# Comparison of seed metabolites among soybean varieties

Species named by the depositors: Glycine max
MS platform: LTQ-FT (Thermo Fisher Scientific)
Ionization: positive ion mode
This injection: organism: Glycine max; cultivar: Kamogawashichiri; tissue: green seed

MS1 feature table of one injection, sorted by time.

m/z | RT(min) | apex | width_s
435.781 | 52.93 | 1.7e3 | 121
436.289 | 52.93 | 1.3e3 | 68
1140.574 | 52.93 | 1.0e3 | 15
378.025 | 52.97 | 3.8e3 | 1326
1139.699 | 52.97 | 2.6e3 | 47
376.018 | 52.97 | 2.2e3 | 17
1141.618 | 52.97 | 1.1e3 | 17
611.287 | 52.97 | 1.1e3 | 22
189.015 | 52.97 | 9.9e2 | 22
378.007 | 52.97 | 9.7e2 | 47
871.499 | 53.02 | 2.5e3 | 200
1141.708 | 53.05 | 1.0e3 | 22
436.283 | 53.05 | 9.7e2 | 162
872.555 | 53.09 | 3.7e3 | 178
1494.592 | 53.09 | 1.6e3 | 22
435.788 | 53.09 | 1.1e3 | 151
1103.755 | 53.09 | 9.9e2 | 35
376.053 | 53.09 | 9.0e2 | 116
380.027 | 53.09 | 8.6e2 | 14
871.524 | 53.13 | 4.7e3 | 235
609.295 | 53.13 | 2.2e3 | 50
1101.787 | 53.13 | 2.2e3 | 89
874.584 | 53.17 | 2.7e3 | 70
376.019 | 53.17 | 2.7e3 | 65
1123.591 | 53.17 | 2.6e3 | 153
1124.789 | 53.17 | 1.4e3 | 36
188.017 | 53.17 | 1.1e3 | 58
607.265 | 53.17 | 1.1e3 | 43
188.018 | 53.17 | 9.5e2 | 45
379.030 | 53.17 | 9.4e2 | 75
377.044 | 53.17 | 9.1e2 | 41
871.554 | 53.22 | 5.5e3 | 205
871.600 | 53.22 | 5.4e3 | 192
378.039 | 53.22 | 3.7e3 | 12
871.472 | 53.22 | 2.3e3 | 179
871.650 | 53.22 | 1.4e3 | 90
871.453 | 53.22 | 1.0e3 | 57
810.460 | 53.22 | 9.3e2 | 37
561.820 | 53.26 | 1.7e3 | 114
1120.756 | 53.26 | 1.4e3 | 55
